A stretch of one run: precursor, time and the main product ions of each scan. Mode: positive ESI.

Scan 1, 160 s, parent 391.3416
          mz    Intensity
=========================
     195.123          999
     149.024          743
     167.029          160
     251.050          148
      89.061          132
     133.086           90
     328.279           84
     279.176           78
     116.970           67
     356.286           59
     177.109           41

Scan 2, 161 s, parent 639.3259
          mz    Intensity
=========================
     583.248          999
     527.186          225
     582.249          214
     622.313          135
     526.183          109
     337.025           47
     338.026           46
     394.091           46
     395.095           46
     339.030           29
     393.086           26
     471.123           26
     525.182           22

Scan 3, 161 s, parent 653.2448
          mz    Intensity
=========================
     637.310          999
     581.243          426
     636.296          329
     581.230          158
     525.181          122
     635.306           97
     636.272           49
     636.285           49
     638.310           24

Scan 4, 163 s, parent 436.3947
          mz    Intensity
=========================
     436.398          999
     195.121          210
     391.343          133
     383.326           76
     419.299           34
     149.025           20

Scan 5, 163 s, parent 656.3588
          mz    Intensity
=========================
     639.310          999
     583.248          384
     582.245          109
     527.186           85
     638.307           50
     526.183           44
     637.299           21

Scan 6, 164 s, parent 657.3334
          mz    Intensity
=========================
     640.314          999
     584.250          329
     657.333          222
     637.304          103
     583.249           93
     638.307           73
     639.311           62
     527.185           45
     528.188           44
     582.246           40
     581.243           36

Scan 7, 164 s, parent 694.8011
          mz    Intensity
=========================
     637.296          999
     694.803          926
      59.062          674
     581.237          586
     659.287          460
     686.288          415
     579.533          256
     656.280          227
     693.134           70
     686.266           70
     658.263           68
     656.313           68
     637.347           67
     579.573           64
     686.797           46
     581.272           32
     525.164           30
     638.306           22
     525.184           20

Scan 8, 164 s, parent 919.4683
          mz    Intensity
=========================
     637.305          999
     638.307          857
     531.273          430
     581.241          203
     582.245          179
     654.330          122
     548.302           63
     282.281           36
     919.465           35
     397.204           27
     532.264           23
     469.111           22

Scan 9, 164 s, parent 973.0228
          mz    Intensity
=========================
     637.304          999
     638.309          532
     654.332          251
     581.243          178
     655.334          134
     582.245           79
     525.177           27

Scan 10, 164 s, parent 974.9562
          mz    Intensity
=========================
     637.304          999
     659.286          634
     974.964          502
     638.310          255
     581.244          189
     639.312          165
     654.329          120
     640.318           83
     655.329           53
     582.248           51
     525.182           38
     656.338           36
     966.447           23
     641.306           22

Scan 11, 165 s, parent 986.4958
          mz    Intensity
=========================
     637.303          999
     682.360          925
     986.494          227
     654.334          143
     581.241          138
     638.299           51
     659.286           47
     639.306           38
     660.280           30
     525.182           27
     675.252           24
     683.360           21

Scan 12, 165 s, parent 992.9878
          mz    Intensity
=========================
     637.304          999
     695.359          726
     654.330          123
     581.239           96
     992.990           74
     638.303           26

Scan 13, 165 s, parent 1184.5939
          mz    Intensity
=========================
     531.275          999
    1184.598          385
     637.304          120
     548.300           83
     397.201           50
     654.333           33
     119.086           24
     411.180           23

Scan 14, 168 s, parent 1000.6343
          mz    Intensity
=========================
     364.342          999
     347.315          485
     151.096          433
    1000.638          364
     637.303           74
     682.361           68

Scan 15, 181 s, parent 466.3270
          mz    Intensity
=========================
     466.331          999
     294.315          253
     312.330          185
     448.318          167
     239.146          131
     133.086           84
     267.180           51
     449.377           34
     392.288           32
     448.332           28
     413.342           23
     369.295           19
     449.388           19
     431.364           19
     195.036           18
     345.958           17
     449.150           13
     405.944           12

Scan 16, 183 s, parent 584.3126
          mz    Intensity
=========================
     584.317          999
     539.258          822
     159.081          205
     483.192          148
     567.445          122
     195.036           71
     175.014           66
     253.123           66
     231.077           47
     371.244           46
     582.445           45
     107.051           43
     371.222           42
     503.437           31
     549.450           31
     131.048           27
     196.037           24
     483.164           18
     133.067           17

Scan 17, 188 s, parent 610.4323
          mz    Intensity
=========================
     610.429          999
     417.372          846
     557.387          372
     151.074          307
     593.477          202
     593.388          101
     355.070           99
     547.481           93
     575.468           92
     400.991           86
     175.074           78
     482.369           63
     441.372           60
     434.384           60
     195.037           58
     281.050           32
     267.002           31
     557.363           30
     353.192           27
     277.223           27
     283.274           24
     221.081           21
     159.032           18

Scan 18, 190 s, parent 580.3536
          mz    Intensity
=========================
     195.036          999
     580.353          227
     116.969           92
     539.227           57
     134.980           54
     152.985           30
     458.133           23

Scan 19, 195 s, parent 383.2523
          mz    Intensity
=========================
     323.226          999
     383.255          725
     341.236          308
     359.247           33

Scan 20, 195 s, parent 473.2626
          mz    Intensity
=========================
     473.267          999
      59.063          306
     195.027          296
     279.094          168
     195.039           62
     116.967           48
     219.167           33

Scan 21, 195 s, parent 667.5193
          mz    Intensity
=========================
     667.521          999
     323.227          461
     607.496          431
     309.209          183
     341.234          130
     383.249           69
     327.223           55
     626.094           22
     625.501           18
     626.078           11
     625.534           11
     650.311           11

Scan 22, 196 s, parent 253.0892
          mz    Intensity
=========================
     195.036          999
     116.968          687
      59.063          281
     253.091           81
     134.978           62
     152.986           30
     114.953           27
      88.938           21

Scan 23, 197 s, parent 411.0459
          mz    Intensity
=========================
     217.018          999
     411.045          243
     351.307          219
     195.036           58
     149.019           24
     150.025           22

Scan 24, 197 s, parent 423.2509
          mz    Intensity
=========================
     341.197          999
     382.224          411
     423.249          297
     199.026          125
     400.241          119
     156.979          112
     173.009           99
     170.992           93
     185.010           78
     359.207           62
     406.348           60
     195.069           47
     158.997           45
     213.046           43
     237.115           39
     187.026           35
      98.971           34
     241.072           33
     155.035           32
     184.987           29
     122.971           28
     339.184           23
     181.054           23
     158.982           21
     153.025           21
     269.102           21

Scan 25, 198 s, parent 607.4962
          mz    Intensity
=========================
     607.492          999
     323.227          934
     341.238          255
     219.175          193
     487.209           51
     341.259           48
     590.342           42
     367.295           33
     359.251           22
     263.087           19

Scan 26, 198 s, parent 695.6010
          mz    Intensity
=========================
     351.309          999
     695.594          179
     411.043          102
     217.016           65
     635.381           61
     350.304           35
      59.061           34
     369.325           32
     350.177           21

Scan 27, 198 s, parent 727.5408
          mz    Intensity
=========================
     667.517          999
     607.498          282
     383.256          264
     443.267          263
     323.226          211
     309.211          160
     727.534          121
     686.487           71
     341.237           40
     685.507           27
     327.225           22

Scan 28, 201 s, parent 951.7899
          mz    Intensity
=========================
     667.518          999
     951.787          211
     607.495          149
     891.785           64
     323.225           60
     309.209           48
     891.755           41
     383.245           27

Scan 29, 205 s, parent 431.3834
          mz    Intensity
=========================
     431.385          999
     237.084          416
     195.036          297
     228.196          160
     244.190          136
     116.968           81
     161.036           65
     244.254           55
     175.150           51
     163.149           42
     181.158           41
     211.171           39
     173.131           36
     312.298           35
     193.156           32
     227.163           32
     198.185           25
     209.174           25
     109.102           20
     152.988           19
     371.240           18
     368.307           18
      81.071           18
     107.085           17
     134.977           17
     335.182           15
     129.010           15
     273.260           15

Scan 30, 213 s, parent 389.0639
          mz    Intensity
=========================
     195.036          999
     116.968          246
     371.055          206
     389.062           69
     134.977           41
     152.988           24

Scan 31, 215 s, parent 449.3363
          mz    Intensity
=========================
     449.333          999
      59.063          470
     195.034           67
     264.890           67
     259.869           66
     432.321           64
     369.306           39
     117.010           22

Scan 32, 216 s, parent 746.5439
          mz    Intensity
=========================
     746.542          999
     547.319          185
     177.089          159
     729.302           66
     552.397           27
     133.070           17
     133.075           10
     184.066            8
     221.114            7

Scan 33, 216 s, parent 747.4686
          mz    Intensity
=========================
     618.317          999
     506.194          730
     562.249          341
     177.091          319
     276.096          227
     674.391          211
     674.367          182
     730.443          179
     382.139          151
     400.150           96
     456.215           94
     730.309           90
     506.163           83
     562.272           79
     544.254           52
     133.066           51
     178.093           30
     553.281           26

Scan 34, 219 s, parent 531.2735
          mz    Intensity
=========================
     531.276          999
     119.085          391
     397.201          121
     133.064          121
     411.180           56
     243.096           36
     263.126           35
     307.120           35
     135.080           20
     117.073           17
     195.034           16
     257.262           15
     235.149           15
      91.054           11
     390.980            9

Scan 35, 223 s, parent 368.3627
          mz    Intensity
=========================
      59.063          999
     368.365          377
     351.240          347
     101.061          224
     149.023           89
     351.319           60
     333.210           58
     221.084           43
     195.034           39
     217.137           39
     351.204           39
     333.288           38
     135.111           35
     159.068           25
     131.074           21

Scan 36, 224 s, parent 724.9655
          mz    Intensity
=========================
     724.969          999
     366.324          151
     517.376          109
     216.114           39
     574.361           13

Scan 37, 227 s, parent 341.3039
          mz    Intensity
=========================
     341.308          999
     117.018          166
     259.069           99
     165.071           79
     229.142           70
      99.009           61
     158.993           58
     251.043           49
     229.043           46
     167.083           40
     247.042           24
      59.060           24

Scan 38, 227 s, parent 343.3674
          mz    Intensity
=========================
     298.314          999
     343.369          141
     240.234          107
      59.063           21

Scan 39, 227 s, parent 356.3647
          mz    Intensity
=========================
      59.063          999
     356.365          379
     339.350          300
     339.240          109
     321.149          106
     263.179           96
     339.299           82
     298.320           77
     253.139           71
     118.089           64
     111.087           62
     165.080           57

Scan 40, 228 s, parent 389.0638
          mz    Intensity
=========================
     195.036          999
     116.968          285
     371.054          197
     389.069           91
     329.010           44
     152.989           38
     134.979           26

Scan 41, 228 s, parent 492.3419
          mz    Intensity
=========================
     492.343          999
     195.035          679
     363.179          668
     419.235          585
     475.294          516
     307.114          472
     251.047          339
     475.309          339
     116.970          167
     457.332          165
     475.358           87
     457.307           68
     433.266           66
     363.307           61
     475.347           52
     457.345           51
     432.222           50
     133.086           28

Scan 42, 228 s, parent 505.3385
          mz    Intensity
=========================
     505.337          999
      59.063          193
     195.031           81
     385.249           41
     133.070           24
     488.290           12

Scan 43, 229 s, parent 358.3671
          mz    Intensity
=========================
     358.367          999
     341.093          763
     256.962          127
     229.048           57
     117.018           46
     298.310           45
     340.356           44
     165.068           39
     152.060           38
     313.149           34
     215.018           28
     189.113           26
     274.987           24
     265.055           23
     247.058           22
     217.016           21
     341.267           17

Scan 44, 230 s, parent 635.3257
          mz    Intensity
=========================
     635.323          999
     579.268          290
     523.204          106
     467.134           64
     555.453           58
     271.202           51
     163.112           36
     335.180           30
     219.176           29
     575.147           26
     633.267           21
     523.233           19
     279.119           14
     269.720           13
     515.339           12
     467.155           12
     195.031           11
     361.094           10
     241.200            8

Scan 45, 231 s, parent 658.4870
          mz    Intensity
=========================
     658.492          999
     177.090          289
     641.389           43
     459.245           31
     133.084           27
     133.062           17
     459.274           16
     598.389            9

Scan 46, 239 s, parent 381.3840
          mz    Intensity
=========================
     381.383          999
     260.959          223
     172.944          190
     336.336          175
     364.241          153
     364.256          149
     321.010          112
     214.961           91
     214.992           78
      59.062           75
     278.964           59
     364.299           59
     261.018           57
     216.924           52
     195.124           50
     239.000           48
     321.210           44
     239.010           41
     233.038           41
     364.179           34
     240.985           28
     269.138           26
     200.969           25
     260.998           14
     238.107           14
     174.941           12
      83.086            8

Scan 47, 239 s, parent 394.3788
          mz    Intensity
=========================
      59.063          999
     394.381          599
     377.330          225
     195.122          157
     377.261           71
     232.979           70
     293.008           70
     149.022           49
     377.280           48
     311.010           45
     250.993           43
      89.060           40
     133.081           39
     150.027           37
     377.182           28
     167.038           26
     359.249           22

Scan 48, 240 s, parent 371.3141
          mz    Intensity
=========================
     195.037          999
      59.064          973
     268.263          636
     147.067          292
     129.053          258
     232.992          221
     116.969          208
     111.047          196
     311.000          182
     268.950          169
     354.361          117
     184.860          112
     148.889           84
     354.208           78
      81.068           74
     241.176           64
     134.982           48
     336.228           38
     312.329           36
     208.177           30

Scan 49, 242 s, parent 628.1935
          mz    Intensity
=========================
     371.102          999
     355.070          877
     628.197          639
     445.122          247
     223.065          209
     341.018          194
     429.087          192
     266.999          160
     281.053          132
     297.085           81
     207.032           62
     299.060           61
     593.138           52
     593.170           41
     611.155           39
     359.032           34
     241.071           34
     285.009           28
     389.104           28
     611.348           25
     519.148           23
     611.183           21

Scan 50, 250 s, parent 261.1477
          mz    Intensity
=========================
     140.000          999
      98.974          796
     200.030          609
     159.996          545
     160.016          454
      99.977          400
     160.042          272
     159.032          241
     226.149          216
      98.990          190
     158.995          181
     261.148          155
      56.972           72
     225.087           72
     201.039           68
     177.041           64

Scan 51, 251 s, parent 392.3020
          mz    Intensity
=========================
     149.023          999
     150.027          505
     167.034          117
     280.162           81
     168.036           69
     279.158           46
     113.132           32
      71.087           29
     262.151           25
     121.030           23

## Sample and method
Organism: Homo sapiens
Time: baseline
Clinical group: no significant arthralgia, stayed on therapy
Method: positive mode
Material: serum
Treatment: before aromatase inhibitor therapy
Dataset: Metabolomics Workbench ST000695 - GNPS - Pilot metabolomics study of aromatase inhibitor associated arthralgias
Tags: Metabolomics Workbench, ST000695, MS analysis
